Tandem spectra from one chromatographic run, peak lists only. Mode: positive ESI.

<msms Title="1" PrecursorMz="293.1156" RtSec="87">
<mz>43.0215 44.0544 56.0514 57.0363 60.0422 61.0130 69.0727 81.0795 84.0468 85.0184 86.0985 88.0418 95.0550 101.0601 124.0565 144.0685 145.0721 149.0718 163.0490 166.1245 180.0711 229.1555</mz>
<intensity>0.33 0.33 0.67 0.33 0.33 0.33 0.67 0.33 1.00 0.33 1.00 1.00 0.67 1.00 0.67 1.00 0.67 0.67 0.67 0.67 1.00 0.67</intensity>
</msms>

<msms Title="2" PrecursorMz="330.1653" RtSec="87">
<mz>70.0701 72.0829 73.0646 74.0649 88.0497 97.0298 98.9844 100.1131 102.0585 104.0371 105.0702 115.0466 116.0769 117.1041 121.1005 122.0628 126.0949 127.0323 128.0337 182.1590 198.1499 243.1692</mz>
<intensity>0.67 0.67 0.33 0.67 0.33 0.67 1.00 0.67 0.33 0.33 0.67 0.33 0.33 0.33 0.33 0.33 0.33 0.67 0.33 0.67 1.00 0.67</intensity>
</msms>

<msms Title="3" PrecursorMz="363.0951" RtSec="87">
<mz>69.0727 86.0959 95.0879 105.0342 125.0964 133.0865 143.0835 145.0688 147.0831 149.0237 152.0773 153.0962 157.0404 158.0670 161.0722 170.0744 177.0910 178.0816 187.0812 189.1300 199.0629 247.0788</mz>
<intensity>0.50 0.50 0.50 0.50 0.50 0.50 0.50 0.50 0.50 0.50 1.00 0.50 0.50 0.50 0.50 0.50 0.50 0.50 0.50 0.50 1.00 1.00</intensity>
</msms>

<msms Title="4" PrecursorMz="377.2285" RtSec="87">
<mz>89.0613 100.0807 104.0571 109.1054 120.0805 132.0817 135.0831 147.0796 148.0048 157.0439 163.1351 166.0684 179.0806 203.1200 207.0664 210.0801 243.0531 246.1233 247.0656 252.0604 268.1081 377.2297</mz>
<intensity>0.60 0.20 0.20 0.40 0.20 0.20 0.40 0.40 0.60 0.20 0.20 0.20 0.20 0.20 0.20 0.20 0.20 0.20 0.20 0.20 0.40 1.00</intensity>
</msms>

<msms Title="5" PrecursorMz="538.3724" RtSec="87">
<mz>73.0465 75.0490 147.0677 149.0580 221.0889 223.0679 268.1242 281.0540 282.0537 283.0434 297.0839 299.0564 301.0524 327.9610 341.0188 343.0147 404.1912 415.0325 417.0245 505.0978 510.2429 538.3694</mz>
<intensity>0.11 0.11 0.27 0.16 0.16 0.22 0.11 0.67 0.39 1.00 0.11 0.11 0.11 0.11 0.16 0.11 0.11 0.16 0.38 0.35 0.22 0.43</intensity>
</msms>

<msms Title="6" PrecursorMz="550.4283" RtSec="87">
<mz>57.0723 71.0890 85.0287 93.0571 97.1046 145.0501 163.0633 221.0931 281.0469 283.0529 300.1899 328.9593 369.1266 374.1899 450.2343 477.2304 494.2202 504.2486 522.2607 532.2538 535.2243 538.2520</mz>
<intensity>0.07 0.07 0.07 0.24 0.07 0.15 0.30 0.07 0.07 0.07 0.07 0.07 0.07 0.07 0.07 0.18 0.07 0.07 0.07 0.07 0.11 1.00</intensity>
</msms>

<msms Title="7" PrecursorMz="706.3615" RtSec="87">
<mz>60.0465 163.0633 177.0910 199.0390 308.2881 337.2148 461.1955 462.1798 477.1291 507.2318 508.2578 509.2276 521.2079 530.2327 531.2104 532.2440 533.2495 533.6325 534.2397 535.2536 550.2406 688.2618</mz>
<intensity>0.05 0.10 0.10 0.05 0.05 0.05 0.05 0.05 0.05 0.10 0.10 0.05 0.05 0.05 0.05 0.35 1.00 0.05 0.05 0.10 0.67 0.67</intensity>
</msms>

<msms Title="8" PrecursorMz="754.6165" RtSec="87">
<mz>177.0853 275.2418 313.2823 318.3142 372.2380 396.3474 481.4115 508.2356 509.4306 532.2311 533.2495 556.5214 571.6904 574.5466 592.4998 688.2728 706.2729 706.4709 706.6203 736.2441 736.3661 736.5949</mz>
<intensity>0.20 0.20 0.20 0.20 0.20 0.20 0.20 0.20 0.20 0.40 0.60 0.40 0.20 0.80 0.20 1.00 0.80 0.20 0.20 0.20 0.20 0.80</intensity>
</msms>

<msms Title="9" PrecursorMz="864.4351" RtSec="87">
<mz>152.0721 163.1082 179.1765 189.1203 193.0910 249.0708 257.2201 293.1779 317.1419 318.3167 331.2162 369.3372 388.9739 560.2006 574.5061 578.3422 583.2391 591.2177 736.5949 740.2761 754.3551 846.2192</mz>
<intensity>0.50 0.43 0.43 0.50 0.43 0.43 0.43 0.43 0.50 0.43 0.43 0.43 0.43 0.43 1.00 0.43 0.43 0.50 1.00 0.50 0.50 0.50</intensity>
</msms>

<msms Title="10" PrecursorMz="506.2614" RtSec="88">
<mz>86.0919 104.0585 117.1055 147.0522 157.0949 169.1373 189.0950 197.1382 208.9957 217.1490 244.1407 268.1262 272.1125 281.0537 286.1748 288.1418 290.1202 291.1336 304.0316 320.1870 332.1603 348.2026</mz>
<intensity>0.25 0.50 0.25 0.25 0.25 0.50 0.25 0.25 0.25 0.50 0.25 0.50 0.75 0.25 0.50 0.25 1.00 0.25 0.25 0.25 0.25 0.25</intensity>
</msms>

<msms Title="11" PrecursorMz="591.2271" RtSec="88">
<mz>515.2031 531.2358 535.2596 547.2314 549.2385</mz>
<intensity>0.33 0.89 0.30 1.00 0.59</intensity>
</msms>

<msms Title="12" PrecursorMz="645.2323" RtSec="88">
<mz>591.2172 645.2250</mz>
<intensity>1.00 0.31</intensity>
</msms>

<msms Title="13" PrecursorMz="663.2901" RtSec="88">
<mz>177.0908 199.0706 297.1248 298.1382 325.1166 495.2636 497.1261 498.2108 499.2119 534.2652 535.2596 550.2434 551.2558 563.2141 567.2633 575.2232 585.1950 603.2193 606.2534 607.3923 621.2158 645.2215</mz>
<intensity>0.08 0.08 0.08 0.08 0.08 0.08 0.08 0.15 0.22 0.15 0.30 0.22 0.22 0.15 0.15 0.15 0.15 0.15 0.22 0.30 0.15 1.00</intensity>
</msms>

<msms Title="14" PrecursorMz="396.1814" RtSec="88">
<mz>59.0478 70.0677 87.0477 89.0586 101.0643 105.0730 110.0762 115.0782 117.1055 120.0835 121.1004 122.0642 133.0977 146.1131 149.0991 155.0829 161.1042 174.0595 217.1179 223.1642 243.1646 284.1625</mz>
<intensity>0.09 0.09 0.04 0.04 0.13 0.04 0.09 0.04 0.09 0.13 0.09 0.04 0.09 0.04 0.04 0.09 0.09 1.00 0.13 0.09 0.09 0.09</intensity>
</msms>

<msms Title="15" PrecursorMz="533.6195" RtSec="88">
<mz>109.0554 133.0848 143.0195 174.0632 177.1076 187.1099 289.1063 296.1470 301.2057 327.2002 375.1116 433.2491 434.2149 447.2214 461.2283 462.2458 474.2569 477.2392 503.2325 504.2418 505.2584 531.5824</mz>
<intensity>0.12 0.12 0.24 0.12 0.12 0.12 0.12 0.12 0.12 0.12 0.12 0.12 0.12 0.24 0.47 0.12 0.12 0.12 1.00 0.24 0.12 0.12</intensity>
</msms>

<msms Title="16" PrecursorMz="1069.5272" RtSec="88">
<mz>528.1988 529.2004 533.2360 533.5995 534.2522 535.1035 535.2628 536.2646 587.2024 591.2206 595.1667 597.2083 605.1779 606.0112 611.2217 614.1923 628.1594 629.2411 645.3393 646.8609 647.2363 647.4865</mz>
<intensity>0.05 0.05 0.05 0.11 0.11 0.05 1.00 0.05 0.05 0.11 0.05 0.05 0.05 0.05 0.05 0.05 0.05 0.05 0.05 0.05 0.38 0.05</intensity>
</msms>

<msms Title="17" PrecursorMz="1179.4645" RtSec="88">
<mz>433.2286 442.1423 458.2995 477.2146 478.0653 479.6797 535.2563 587.2262 587.4169 588.2073 588.5959 588.9437 589.2302 589.3974 590.2096 591.2137 592.2016 593.2211 595.2731 595.7806 597.6548 645.2179</mz>
<intensity>0.04 0.04 0.04 0.04 0.04 0.04 0.29 0.19 0.05 0.23 0.05 0.05 0.95 0.09 0.09 1.00 0.05 0.05 0.04 0.04 0.04 0.05</intensity>
</msms>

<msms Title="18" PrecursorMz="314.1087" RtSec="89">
<mz>70.0701 73.0489 100.1130 152.0408 170.0469 170.1532 206.0645 210.1432 227.1750 248.9908 252.1182 265.0244 281.0515 296.2899 299.0635</mz>
<intensity>0.07 0.14 0.05 0.05 0.05 0.07 0.05 0.05 0.05 0.05 0.10 0.16 1.00 0.05 0.07</intensity>
</msms>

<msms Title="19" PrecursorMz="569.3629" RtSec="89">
<mz>57.0394 121.1051 133.0946 135.0928 144.0684 149.0974 161.0918 177.1152 197.1225 213.0950 324.1926 342.2342 357.2072 453.3315 479.2246 480.2434 536.2617 537.2025 540.2456 541.2194 551.2627 552.2628</mz>
<intensity>0.25 0.25 0.25 0.25 0.25 0.50 0.50 0.25 0.50 0.25 0.50 0.75 0.75 0.50 0.50 0.75 1.00 0.50 0.50 0.50 1.00 1.00</intensity>
</msms>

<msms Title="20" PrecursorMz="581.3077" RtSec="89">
<mz>166.0991 231.0974 251.1463 284.1200 286.1346 295.1082 357.1621 377.1804 386.1795 446.1524 449.2000 465.2541 473.2538 481.2293 501.1764 508.2607 510.2363 539.2238 552.2166 563.2311 564.2120 569.2400</mz>
<intensity>0.50 0.50 0.50 0.50 0.50 0.50 0.50 0.50 0.50 0.50 0.50 0.50 0.50 0.50 0.50 0.50 0.50 1.00 1.00 1.00 1.00 1.00</intensity>
</msms>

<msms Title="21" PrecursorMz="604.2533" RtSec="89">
<mz>269.1743 297.1516 446.1554 486.2331 497.1389 499.1807 500.2456 501.2425 509.1576 515.1873 518.1739 527.2177 528.2281 539.2009 543.2252 544.2312 545.2053 548.2249 553.2275 572.1909 581.2383 604.2485</mz>
<intensity>0.05 0.05 0.05 0.05 0.05 0.05 0.16 0.11 0.05 0.05 0.05 0.05 0.54 0.05 0.11 0.11 0.11 0.05 0.05 0.11 0.21 1.00</intensity>
</msms>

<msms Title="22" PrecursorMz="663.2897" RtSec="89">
<mz>199.0707 495.2389 499.2058 506.1403 528.2281 534.2557 535.2663 537.2253 545.2381 549.2453 550.2568 551.2561 559.2096 563.2211 567.2502 575.2202 591.2721 604.2658 606.2537 607.3718 621.2126 663.2940</mz>
<intensity>0.14 0.14 0.67 0.14 0.14 0.21 0.90 0.21 0.14 0.21 0.53 1.00 0.14 0.14 0.35 0.21 0.21 0.35 0.35 0.68 0.14 0.35</intensity>
</msms>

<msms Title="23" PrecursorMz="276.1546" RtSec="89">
<mz>60.0465 72.0841 86.1011 87.0595 114.0960 159.1163</mz>
<intensity>0.18 1.00 0.04 0.21 0.28 0.65</intensity>
</msms>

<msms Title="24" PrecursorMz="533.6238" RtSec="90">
<mz>143.0279 169.1392 197.1284 257.1456 286.1845 298.1359 330.1735 336.2167 433.2259 434.2561 447.2156 459.2147 460.2120 461.2315 462.2370 473.2263 477.2670 478.2653 489.2683 503.2359 504.2168 505.2397</mz>
<intensity>0.08 0.08 0.15 0.08 0.08 0.08 0.08 0.08 0.15 0.08 0.31 0.08 0.08 0.51 0.15 0.15 0.15 0.08 0.15 1.00 0.15 0.15</intensity>
</msms>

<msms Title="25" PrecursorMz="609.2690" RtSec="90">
<mz>117.1041 485.1925 531.2554 539.2531 545.2381 549.2486 552.2728 553.2805 567.2402 589.2134 591.2516 609.2607</mz>
<intensity>0.02 0.02 0.02 0.02 0.02 0.05 0.02 0.04 0.04 0.51 0.09 1.00</intensity>
</msms>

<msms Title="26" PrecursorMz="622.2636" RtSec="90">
<mz>133.0881 257.1298 285.1276 299.0975 347.1547 399.1975 404.1967 465.1965 476.2545 477.2179 479.2061 534.2492 535.2175 537.2481 538.2355 549.2486 550.2535 565.2505 566.2432 578.2270 591.2413 609.2746</mz>
<intensity>0.07 0.15 0.07 0.07 0.07 0.15 0.15 0.07 0.07 0.07 0.07 0.68 0.22 0.22 0.15 0.29 0.80 0.15 0.43 0.15 0.15 1.00</intensity>
</msms>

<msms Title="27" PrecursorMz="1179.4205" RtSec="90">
<mz>150.0375 249.0529 258.2442 321.0527 323.1990 333.7964 343.0900 379.2984 499.2058 513.2053 527.2112 535.2663 541.2096 587.2265 588.2213 589.2100 590.2065 591.2106 591.3610 603.2162 645.2254 645.3432</mz>
<intensity>0.07 0.07 0.07 0.07 0.07 0.07 0.07 0.07 0.08 0.08 0.08 0.08 0.16 0.08 0.24 0.64 0.16 0.72 0.08 0.16 1.00 0.08</intensity>
</msms>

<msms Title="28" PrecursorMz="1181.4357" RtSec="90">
<mz>535.2761 587.2162 588.2247 589.2169 590.1928 591.2072 592.2361</mz>
<intensity>0.07 0.13 0.10 0.10 0.13 1.00 0.10</intensity>
</msms>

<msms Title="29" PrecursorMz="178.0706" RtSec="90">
<mz>60.0476 61.0492 91.0630 92.0283 94.0465 106.0432 119.0372 133.0573 161.0454 178.0721</mz>
<intensity>0.23 0.10 0.04 0.04 0.05 0.21 0.11 1.00 0.09 0.13</intensity>
</msms>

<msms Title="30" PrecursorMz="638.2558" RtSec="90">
<mz>285.1229 313.1230 358.1694 402.1736 479.2031 502.1868 505.2239 522.2573 523.2275 534.2590 535.2111 537.2319 538.2584 547.2186 549.2552 550.2536 551.2462 565.2473 566.2567 582.2585 583.2525 606.2468</mz>
<intensity>0.10 0.10 0.20 0.20 0.20 0.20 0.20 0.20 0.20 0.40 0.20 0.30 0.20 0.20 0.20 1.00 0.20 0.40 0.77 0.20 0.30 0.30</intensity>
</msms>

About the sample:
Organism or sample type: Haliotis discus hannai
Mass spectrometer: ABI Sciex 5600 TripleTOF
Method: positive ion mode, HILIC
Treatment: 31 °C acute heat for 3 hours
Material: hepatopancreas
Acclimation: 30 °C for 62 days
This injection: heat exposure: group H exposure to 31°C for 3hours; chromatography: HILIC; Acquity UPLC BEH Amide (100 x 2.1mm, 1.7µm)
Title: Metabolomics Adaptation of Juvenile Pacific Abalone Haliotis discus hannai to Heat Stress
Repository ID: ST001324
